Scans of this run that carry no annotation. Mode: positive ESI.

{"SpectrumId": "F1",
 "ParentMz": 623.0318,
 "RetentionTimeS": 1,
 "mz_values": [289.933, 290.915, 331.945, 351.953, 353.948, 393.965, 395.960, 413.970, 415.967, 455.982, 457.979, 475.990, 477.986, 540.004, 541.007, 558.014, 623.031],
 "intensity_values": [53, 42, 81, 69, 44, 187, 37, 120, 112, 157, 52, 182, 319, 859, 94, 260, 1000]}

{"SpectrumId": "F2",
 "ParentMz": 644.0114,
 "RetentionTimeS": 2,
 "mz_values": [540.003, 602.021, 603.034, 644.011],
 "intensity_values": [68, 241, 51, 1000]}

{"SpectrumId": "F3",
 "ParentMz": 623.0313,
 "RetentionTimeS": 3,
 "mz_values": [125.965, 289.931, 331.944, 349.956, 351.951, 353.947, 393.964, 395.959, 413.970, 415.966, 455.983, 457.978, 475.989, 477.986, 540.004, 541.007, 558.016, 623.032],
 "intensity_values": [38, 56, 90, 39, 79, 45, 194, 42, 105, 121, 191, 57, 200, 320, 896, 74, 330, 1000]}

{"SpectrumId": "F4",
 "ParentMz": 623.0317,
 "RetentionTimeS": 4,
 "mz_values": [269.923, 289.931, 290.915, 331.943, 351.951, 393.964, 413.972, 415.966, 455.982, 457.978, 475.990, 477.985, 540.004, 541.008, 558.015, 623.032],
 "intensity_values": [44, 69, 39, 98, 73, 198, 132, 108, 173, 59, 206, 319, 919, 89, 301, 1000]}

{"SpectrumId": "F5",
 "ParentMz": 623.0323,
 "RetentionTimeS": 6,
 "mz_values": [269.926, 289.932, 290.917, 331.944, 351.951, 353.948, 393.964, 413.971, 415.967, 455.983, 457.981, 475.990, 477.985, 478.986, 540.004, 541.007, 558.015, 623.032],
 "intensity_values": [42, 51, 37, 87, 82, 44, 192, 133, 117, 150, 49, 174, 329, 38, 862, 93, 271, 1000]}

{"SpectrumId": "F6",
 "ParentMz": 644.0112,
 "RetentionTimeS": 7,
 "mz_values": [602.023, 644.009],
 "intensity_values": [250, 1000]}

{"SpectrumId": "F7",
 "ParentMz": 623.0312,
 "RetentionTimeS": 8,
 "mz_values": [269.923, 289.930, 290.916, 331.945, 333.938, 351.952, 393.964, 395.959, 413.970, 415.965, 455.983, 457.978, 475.990, 477.985, 540.004, 541.007, 558.014, 623.031],
 "intensity_values": [38, 55, 38, 99, 39, 73, 192, 41, 127, 105, 185, 61, 218, 373, 924, 91, 317, 1000]}

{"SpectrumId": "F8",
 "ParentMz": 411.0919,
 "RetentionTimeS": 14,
 "mz_values": [126.997, 128.978, 142.996, 143.997, 144.994, 145.012, 146.991, 154.997, 156.000, 157.013, 161.008, 162.011, 163.007, 166.999, 168.001, 169.012, 173.009, 174.010, 185.010, 186.011, 187.019, 189.006, 203.022, 205.022, 217.053, 227.025, 228.027, 229.022, 235.049, 245.036, 246.038, 247.035, 249.035, 263.048, 305.062, 383.096],
 "intensity_values": [64, 168, 723, 127, 130, 101, 257, 184, 56, 62, 691, 122, 87, 333, 79, 78, 304, 98, 599, 161, 77, 212, 411, 69, 57, 522, 91, 92, 56, 1000, 169, 160, 101, 232, 55, 62]}

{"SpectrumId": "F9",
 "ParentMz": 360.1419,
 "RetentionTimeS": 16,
 "mz_values": [69.000, 81.002, 84.998, 86.001, 87.014, 91.009, 97.000, 99.015, 100.995, 103.010, 109.001, 115.012, 127.014, 128.018, 145.026, 146.031, 162.055, 163.039, 180.067, 205.051],
 "intensity_values": [82, 59, 1000, 60, 24, 55, 361, 74, 21, 37, 233, 89, 690, 52, 888, 48, 31, 174, 31, 26]}

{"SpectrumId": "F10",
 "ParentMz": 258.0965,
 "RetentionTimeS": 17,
 "mz_values": [71.041, 86.066, 98.956, 104.079, 105.083, 123.030, 124.014, 124.975, 125.017, 142.987, 157.013, 166.042, 184.054, 185.059, 235.051, 258.096],
 "intensity_values": [32, 237, 159, 701, 34, 23, 585, 1000, 32, 28, 24, 101, 614, 25, 46, 50]}

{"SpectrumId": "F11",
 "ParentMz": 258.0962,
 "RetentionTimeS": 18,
 "mz_values": [71.040, 80.017, 84.050, 84.998, 86.066, 98.955, 104.079, 105.082, 109.003, 123.029, 124.014, 124.975, 125.017, 125.979, 130.064, 142.988, 144.078, 166.042, 175.023, 184.054, 185.057, 228.085, 235.052, 258.098],
 "intensity_values": [31, 23, 31, 25, 232, 191, 703, 28, 22, 43, 971, 1000, 71, 22, 20, 28, 21, 110, 29, 548, 22, 21, 38, 38]}

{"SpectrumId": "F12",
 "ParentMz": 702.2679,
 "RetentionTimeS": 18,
 "mz_values": [84.998, 91.010, 97.000, 109.001, 127.014, 145.026, 146.030, 163.039, 164.042, 165.043, 180.066, 181.049, 198.079, 289.079, 325.102, 326.106, 360.142, 361.144, 362.146, 365.098],
 "intensity_values": [155, 27, 51, 29, 195, 821, 70, 1000, 76, 21, 81, 27, 68, 57, 381, 55, 323, 55, 22, 397]}

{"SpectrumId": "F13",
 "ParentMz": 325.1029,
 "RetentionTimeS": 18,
 "mz_values": [72.049, 81.004, 84.998, 87.013, 96.999, 109.001, 114.029, 115.013, 116.044, 118.059, 124.050, 127.014, 127.062, 129.042, 130.023, 136.038, 137.043, 139.003, 139.063, 140.009, 141.080, 144.042, 145.027, 151.065, 152.009, 155.062, 163.037, 174.056, 175.035, 183.092, 185.073, 192.070, 208.066, 225.071, 227.087, 286.127],
 "intensity_values": [43, 34, 303, 31, 110, 82, 117, 63, 37, 63, 39, 172, 134, 118, 64, 334, 45, 43, 30, 39, 62, 78, 103, 36, 31, 34, 42, 36, 65, 58, 302, 135, 91, 32, 1000, 36]}

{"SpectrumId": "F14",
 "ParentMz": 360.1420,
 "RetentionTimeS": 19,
 "mz_values": [69.000, 72.049, 81.002, 84.015, 84.998, 86.001, 87.013, 91.009, 97.000, 98.003, 99.016, 100.995, 103.012, 109.001, 115.012, 116.045, 118.061, 127.014, 128.017, 130.026, 136.039, 140.010, 145.027, 146.030, 163.038, 183.057, 187.089],
 "intensity_values": [74, 25, 66, 24, 1000, 43, 66, 49, 339, 26, 97, 22, 27, 200, 96, 35, 22, 514, 33, 37, 39, 22, 588, 31, 154, 20, 23]}

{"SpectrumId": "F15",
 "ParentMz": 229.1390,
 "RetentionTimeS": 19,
 "mz_values": [70.032, 96.052, 98.032, 114.028, 114.065, 116.044, 124.050, 142.063, 143.066, 165.081, 170.060, 229.139],
 "intensity_values": [130, 63, 23, 91, 46, 36, 59, 1000, 62, 34, 34, 901]}

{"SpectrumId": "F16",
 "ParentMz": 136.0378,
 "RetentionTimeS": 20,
 "mz_values": [64.980, 66.996, 91.026, 91.994, 92.022, 94.011, 107.022, 109.023, 110.006, 110.032, 119.009, 120.012, 120.055, 136.038],
 "intensity_values": [20, 25, 62, 207, 25, 96, 38, 53, 29, 49, 1000, 78, 34, 458]}

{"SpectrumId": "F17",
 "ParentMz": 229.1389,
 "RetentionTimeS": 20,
 "mz_values": [70.032, 84.050, 96.052, 98.031, 114.028, 114.065, 116.044, 124.050, 126.065, 137.083, 138.067, 140.046, 142.063, 143.066, 165.082, 170.061, 183.094, 229.139],
 "intensity_values": [191, 63, 80, 22, 97, 47, 33, 48, 24, 32, 25, 32, 1000, 58, 105, 35, 42, 827]}

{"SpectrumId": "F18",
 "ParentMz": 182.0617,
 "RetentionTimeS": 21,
 "mz_values": [77.007, 85.046, 91.024, 92.028, 95.020, 96.020, 107.021, 109.038, 117.033, 118.039, 119.023, 120.028, 120.054, 123.019, 124.021, 136.051, 137.056, 147.022, 162.070, 164.048],
 "intensity_values": [46, 21, 1000, 52, 417, 20, 160, 45, 23, 94, 575, 35, 24, 411, 27, 502, 51, 44, 27, 46]}

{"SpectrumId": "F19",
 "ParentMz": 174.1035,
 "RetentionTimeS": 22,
 "mz_values": [69.000, 70.033, 71.028, 83.029, 86.030, 87.014, 88.017, 88.057, 98.032, 103.025, 104.042, 110.034, 111.029, 111.053, 112.060, 113.042, 128.024, 130.040, 146.037, 155.954, 158.107, 174.103],
 "intensity_values": [57, 33, 649, 57, 284, 842, 43, 66, 18, 19, 23, 23, 79, 19, 18, 18, 21, 99, 51, 19, 30, 1000]}

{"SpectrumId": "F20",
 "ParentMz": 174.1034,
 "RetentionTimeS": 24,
 "mz_values": [69.000, 70.034, 71.027, 83.028, 84.013, 84.048, 86.030, 87.014, 88.017, 88.057, 97.044, 98.034, 102.018, 103.026, 104.023, 109.038, 111.027, 111.049, 112.012, 116.044, 117.030, 118.040, 125.047, 128.025, 129.040, 130.040, 131.043, 132.021, 133.028, 146.037, 147.040, 155.955, 158.108, 161.028, 172.096, 174.104],
 "intensity_values": [72, 28, 373, 29, 38, 22, 289, 631, 42, 74, 24, 22, 23, 135, 47, 28, 21, 20, 25, 26, 24, 45, 37, 197, 32, 705, 106, 31, 76, 1000, 57, 21, 64, 21, 31, 561]}

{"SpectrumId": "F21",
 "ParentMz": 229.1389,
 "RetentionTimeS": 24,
 "mz_values": [70.032, 96.052, 98.031, 114.029, 114.065, 116.044, 124.050, 126.066, 142.063, 143.067, 170.062, 229.139],
 "intensity_values": [171, 69, 23, 98, 54, 26, 64, 22, 1000, 61, 36, 911]}

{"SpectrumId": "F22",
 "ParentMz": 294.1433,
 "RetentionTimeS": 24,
 "mz_values": [69.000, 84.998, 86.066, 87.002, 88.008, 96.999, 98.067, 112.013, 112.997, 116.081, 126.028, 127.014, 128.082, 132.077, 138.032, 140.085, 143.034, 144.043, 144.078, 156.043, 161.047, 164.085, 168.079, 170.097, 182.098, 194.101, 210.095, 212.111, 213.115, 220.065, 230.123, 231.127, 248.136, 258.120, 259.124, 276.131],
 "intensity_values": [33, 31, 327, 89, 111, 67, 59, 84, 37, 28, 34, 92, 121, 289, 60, 32, 130, 38, 45, 39, 173, 77, 49, 38, 30, 34, 85, 378, 57, 30, 1000, 107, 37, 412, 59, 192]}

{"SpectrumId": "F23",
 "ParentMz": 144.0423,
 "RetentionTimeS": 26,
 "mz_values": [70.033, 84.014, 84.050, 85.017, 86.031, 97.036, 98.031, 128.024, 130.044, 144.041],
 "intensity_values": [292, 1000, 77, 50, 53, 43, 584, 70, 45, 46]}

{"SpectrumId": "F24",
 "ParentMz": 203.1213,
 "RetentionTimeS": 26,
 "mz_values": [69.037, 70.032, 79.023, 84.014, 84.050, 86.031, 86.066, 92.967, 94.984, 95.019, 96.019, 98.032, 99.015, 110.036, 111.021, 112.014, 120.986, 125.001, 128.044, 130.041, 138.030, 138.977, 140.022, 140.046, 140.083, 157.052, 158.096, 163.976, 164.981, 168.044, 170.068, 181.988, 182.973, 182.994, 183.988, 200.984],
 "intensity_values": [86, 50, 41, 56, 29, 81, 1000, 64, 35, 41, 30, 56, 33, 37, 27, 34, 72, 33, 56, 139, 66, 52, 29, 222, 43, 60, 32, 39, 83, 27, 43, 43, 123, 125, 33, 95]}

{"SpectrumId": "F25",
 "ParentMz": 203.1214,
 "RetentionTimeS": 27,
 "mz_values": [67.021, 69.037, 70.032, 84.013, 84.049, 86.030, 86.066, 87.013, 87.070, 92.968, 94.037, 94.985, 95.020, 96.999, 97.037, 98.030, 98.068, 99.017, 103.029, 109.001, 111.018, 112.013, 114.027, 120.985, 123.017, 128.045, 130.040, 138.030, 138.980, 140.047, 141.050, 157.053, 164.980, 182.975, 182.992, 200.985],
 "intensity_values": [46, 145, 102, 115, 52, 214, 1000, 46, 42, 65, 38, 38, 123, 40, 48, 81, 47, 34, 40, 36, 34, 96, 44, 66, 36, 173, 98, 101, 43, 287, 48, 62, 94, 118, 193, 104]}

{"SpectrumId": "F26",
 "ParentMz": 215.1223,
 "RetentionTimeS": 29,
 "mz_values": [70.032, 72.048, 79.023, 81.001, 81.038, 84.050, 91.026, 94.035, 95.019, 97.036, 98.033, 99.014, 105.042, 107.022, 108.054, 109.000, 109.038, 114.027, 116.044, 117.046, 118.060, 122.033, 123.058, 124.049, 125.039, 126.030, 132.057, 135.055, 140.046, 152.050, 155.045, 156.042, 163.977, 168.046, 181.988, 184.090],
 "intensity_values": [335, 403, 30, 36, 33, 66, 37, 57, 80, 67, 60, 55, 39, 46, 33, 49, 52, 35, 1000, 44, 31, 43, 37, 52, 40, 33, 31, 33, 35, 39, 33, 36, 52, 55, 90, 50]}

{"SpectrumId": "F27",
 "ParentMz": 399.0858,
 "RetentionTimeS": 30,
 "mz_values": [165.034, 219.013, 220.016, 233.029, 249.025, 250.029, 251.033, 260.018, 261.026, 273.028, 274.034, 275.042, 276.046, 279.037, 280.041, 281.043, 289.058, 299.044, 303.039, 304.044, 315.040, 327.040, 328.044, 345.051],
 "intensity_values": [26, 160, 22, 87, 1000, 149, 23, 24, 119, 26, 21, 362, 59, 707, 89, 21, 108, 34, 147, 27, 80, 155, 24, 60]}

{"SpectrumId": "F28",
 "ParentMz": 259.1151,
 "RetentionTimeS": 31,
 "mz_values": [73.991, 84.014, 84.050, 86.067, 91.025, 95.021, 96.016, 98.067, 102.027, 105.042, 109.038, 113.034, 114.028, 116.044, 122.070, 124.053, 128.046, 130.026, 130.060, 131.009, 135.019, 135.056, 137.034, 138.029, 140.010, 140.048, 142.027, 144.042, 144.079, 147.057, 150.069, 151.068, 169.064, 196.079, 242.090, 257.132],
 "intensity_values": [178, 1000, 90, 89, 53, 70, 77, 65, 82, 73, 53, 115, 64, 65, 79, 65, 69, 572, 91, 54, 59, 71, 141, 51, 48, 70, 71, 128, 141, 74, 835, 85, 95, 205, 123, 55]}

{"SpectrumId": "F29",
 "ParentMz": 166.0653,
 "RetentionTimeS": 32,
 "mz_values": [77.007, 79.022, 91.024, 93.040, 95.020, 103.026, 104.030, 105.017, 107.022, 119.047, 120.055, 121.058],
 "intensity_values": [45, 48, 101, 75, 22, 870, 62, 21, 20, 25, 1000, 89]}

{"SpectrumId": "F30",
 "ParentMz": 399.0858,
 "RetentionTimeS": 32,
 "mz_values": [120.055, 165.035, 166.066, 219.012, 233.029, 237.024, 249.025, 250.029, 251.030, 260.018, 261.026, 263.042, 271.048, 273.026, 274.034, 275.043, 276.047, 279.038, 280.040, 281.043, 287.042, 289.059, 299.044, 303.039, 304.043, 315.040, 327.040, 328.044, 333.051, 345.052],
 "intensity_values": [195, 30, 78, 160, 85, 22, 1000, 146, 21, 24, 112, 24, 22, 25, 21, 364, 63, 744, 101, 27, 22, 112, 28, 170, 27, 90, 141, 27, 20, 62]}

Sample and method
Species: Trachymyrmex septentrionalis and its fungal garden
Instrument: impact HD
Study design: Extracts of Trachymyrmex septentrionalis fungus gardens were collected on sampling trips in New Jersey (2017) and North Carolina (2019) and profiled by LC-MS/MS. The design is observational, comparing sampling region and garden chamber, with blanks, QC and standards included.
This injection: material: fungus garden; chamber: top; extract: dichloromethane:methanol 2:1; latitude and longitude as deposited: 34.70 N, 78.62 W
Study: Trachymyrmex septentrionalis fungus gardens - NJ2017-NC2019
